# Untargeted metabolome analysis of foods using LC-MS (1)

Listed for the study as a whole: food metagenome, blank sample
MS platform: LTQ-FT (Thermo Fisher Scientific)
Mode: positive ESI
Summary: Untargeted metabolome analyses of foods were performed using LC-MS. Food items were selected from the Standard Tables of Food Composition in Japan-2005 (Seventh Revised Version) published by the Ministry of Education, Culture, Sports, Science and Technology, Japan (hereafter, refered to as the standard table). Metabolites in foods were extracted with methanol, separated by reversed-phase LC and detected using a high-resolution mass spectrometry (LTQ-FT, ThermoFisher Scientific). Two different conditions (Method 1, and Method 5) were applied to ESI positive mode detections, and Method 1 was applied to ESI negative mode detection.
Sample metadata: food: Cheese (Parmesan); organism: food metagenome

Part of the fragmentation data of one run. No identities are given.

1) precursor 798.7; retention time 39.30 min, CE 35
(745.8 35)
(765.1 33)
(766.7 42)
(769.2 82)
(781.6 100)
(783.1 60)
(786.1 60)
(788.6 53)

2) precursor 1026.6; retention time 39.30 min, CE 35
(810.6 45)
(923.8 18)
(932.6 27)
(942.1 15)
(960.2 25)
(960.9 21)
(962.7 36)
(982.1 18)
(985.4 25)
(987.2 14)
(992.4 26)
(994.3 18)
(1001.4 39)
(1002.2 21)
(1003.0 16)
(1006.5 49)
(1009.0 100)

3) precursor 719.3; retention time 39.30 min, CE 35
(406.0 14)
(668.5 8)
(696.1 12)
(705.5 19)
(706.4 11)
(707.4 100)
(709.3 85)
(710.6 8)

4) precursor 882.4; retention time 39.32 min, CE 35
(803.1 26)
(810.5 100)
(811.5 38)
(854.5 33)
(863.3 63)
(872.1 24)

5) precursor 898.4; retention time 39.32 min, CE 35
(809.9 38)
(810.6 100)
(811.5 59)
(835.4 49)
(837.3 39)
(843.3 34)
(864.3 34)
(865.0 68)
(881.2 88)
(883.1 90)

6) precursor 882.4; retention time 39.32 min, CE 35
(810.6 100)
(811.5 69)
(843.4 33)
(859.5 35)
(868.6 45)
(869.4 84)

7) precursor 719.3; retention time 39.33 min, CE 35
(406.1 13)
(643.5 7)
(684.2 7)
(692.5 9)
(694.2 10)
(696.1 7)
(703.6 7)
(704.6 9)
(705.4 12)
(706.7 29)
(707.5 100)
(709.2 72)

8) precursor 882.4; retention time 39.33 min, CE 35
(405.9 21)
(803.1 23)
(810.5 100)
(811.5 44)
(837.0 18)
(843.1 21)
(854.2 21)
(859.1 18)
(863.2 17)
(868.6 23)
(869.4 17)

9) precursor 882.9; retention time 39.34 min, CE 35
(405.9 19)
(760.2 23)
(803.1 30)
(810.6 100)
(811.7 52)
(837.0 23)
(843.6 33)
(855.7 24)
(863.0 49)
(868.8 46)
(869.6 40)
(872.2 19)

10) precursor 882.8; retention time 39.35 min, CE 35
(759.6 15)
(802.9 30)
(810.5 100)
(811.6 46)
(827.8 19)
(859.5 17)
(862.8 27)
(869.1 20)
(870.8 16)

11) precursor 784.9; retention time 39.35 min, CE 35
(405.8 66)
(493.6 32)
(550.3 26)
(585.1 22)
(658.7 27)
(668.7 26)
(681.3 29)
(713.4 20)
(717.2 20)
(739.4 23)
(740.5 21)
(743.2 19)
(745.3 28)
(759.9 34)
(761.7 24)
(763.5 100)
(765.1 64)
(766.9 60)
(769.7 81)
(772.5 21)
(773.9 57)
(774.9 38)

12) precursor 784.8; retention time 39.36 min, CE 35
(406.1 34)
(550.5 16)
(563.8 13)
(587.8 16)
(667.6 19)
(682.3 15)
(713.6 29)
(714.8 24)
(734.2 42)
(739.5 37)
(743.1 24)
(745.5 21)
(752.8 32)
(755.4 44)
(762.9 25)
(763.7 31)
(767.3 100)
(768.6 39)
(769.5 25)
(770.3 23)
(772.5 48)
(773.9 55)

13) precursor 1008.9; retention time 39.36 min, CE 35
(810.6 100)
(811.6 44)
(900.4 42)
(923.7 46)
(928.7 61)
(945.7 33)
(960.0 51)
(966.8 38)
(967.9 32)
(975.6 33)
(976.5 51)
(979.3 40)
(985.3 74)
(986.2 39)
(987.6 30)
(994.3 31)

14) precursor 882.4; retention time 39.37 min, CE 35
(406.1 14)
(798.2 14)
(803.2 35)
(810.6 100)
(811.5 50)
(837.1 15)
(846.5 16)
(862.9 24)
(869.3 18)
(872.2 21)

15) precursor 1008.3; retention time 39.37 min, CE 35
(739.2 50)
(810.6 100)
(811.6 45)
(859.2 40)
(900.2 52)
(922.9 38)
(923.7 69)
(924.8 40)
(928.7 91)
(942.3 48)
(960.4 73)
(962.6 49)
(970.1 35)
(970.8 52)
(976.1 68)
(984.9 40)
(986.2 100)
(993.6 40)

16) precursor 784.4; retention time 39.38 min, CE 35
(734.2 43)
(745.4 54)
(760.3 43)
(767.1 100)
(770.5 32)
(772.5 66)
(774.1 54)
(775.2 38)

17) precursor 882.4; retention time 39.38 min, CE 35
(803.3 36)
(810.6 100)
(811.7 43)
(836.9 19)
(843.5 31)
(862.9 41)
(869.0 31)

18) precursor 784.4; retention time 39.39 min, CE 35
(715.4 56)
(734.2 50)
(739.4 53)
(745.7 62)
(755.1 55)
(759.7 57)
(767.0 100)
(768.0 54)
(770.6 81)
(772.1 100)
(774.0 63)

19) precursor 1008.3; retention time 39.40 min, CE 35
(810.6 100)
(811.6 31)
(919.8 38)
(923.5 41)
(924.6 38)
(928.2 51)
(945.6 38)
(956.2 29)
(962.7 24)
(966.9 24)
(968.2 26)
(976.2 43)
(979.3 28)
(984.8 23)
(985.9 49)

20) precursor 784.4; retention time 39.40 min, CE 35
(406.1 92)
(745.8 77)
(763.5 70)
(767.8 88)
(768.8 83)
(774.9 100)

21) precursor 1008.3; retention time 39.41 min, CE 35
(810.6 100)
(811.6 39)
(920.3 50)
(921.5 28)
(923.6 56)
(945.9 43)
(956.3 60)
(958.1 29)
(960.1 59)
(962.5 32)
(967.0 37)
(977.1 27)
(982.0 44)
(985.8 65)

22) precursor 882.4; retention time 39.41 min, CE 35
(803.2 24)
(810.6 100)
(811.6 50)
(836.9 23)
(851.9 21)
(860.4 41)
(861.1 32)
(862.9 43)
(865.7 22)
(869.3 53)

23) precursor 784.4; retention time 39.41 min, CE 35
(406.0 70)
(643.9 83)
(745.3 63)
(761.1 68)
(765.0 79)
(767.0 74)
(769.9 75)
(773.8 100)
(775.1 72)

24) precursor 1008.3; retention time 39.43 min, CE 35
(810.6 100)
(919.9 81)
(923.6 68)
(928.2 57)
(945.3 54)
(956.3 68)
(965.2 51)
(966.6 80)
(968.0 53)
(976.2 85)
(985.2 89)
(986.1 48)
(987.7 54)
(990.5 57)
(992.8 69)
(995.0 51)

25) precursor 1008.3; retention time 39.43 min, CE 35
(810.6 100)
(923.5 67)
(928.5 65)
(956.3 46)
(960.1 54)
(962.5 44)
(968.4 50)
(976.0 36)
(976.9 37)
(979.1 40)
(982.0 76)
(990.7 36)

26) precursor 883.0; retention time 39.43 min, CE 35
(803.1 24)
(810.6 100)
(811.7 49)
(843.4 40)
(845.9 18)
(863.3 26)
(867.0 32)
(868.8 38)
(870.8 17)

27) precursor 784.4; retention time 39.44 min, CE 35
(405.9 100)
(745.6 83)
(755.0 86)
(759.8 73)
(765.2 86)

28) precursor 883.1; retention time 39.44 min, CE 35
(803.1 35)
(810.5 100)
(811.5 45)
(854.3 39)
(858.4 25)
(860.1 19)
(862.8 73)
(863.6 26)
(866.7 19)
(869.1 23)

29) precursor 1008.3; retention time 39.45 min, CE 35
(810.6 100)
(811.6 59)
(920.0 36)
(923.6 55)
(928.3 42)
(929.0 36)
(945.5 36)
(960.0 29)
(960.8 26)
(962.6 40)
(967.2 34)
(968.3 28)
(976.3 44)
(985.1 29)
(986.0 34)
(987.5 33)
(992.5 30)
(995.6 27)

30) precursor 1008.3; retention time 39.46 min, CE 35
(810.6 100)
(811.5 47)
(923.8 92)
(928.4 56)
(945.6 47)
(956.2 59)
(960.6 58)
(962.5 61)
(968.2 70)
(976.2 39)
(985.5 51)
(986.2 82)
(992.9 72)
(994.3 45)
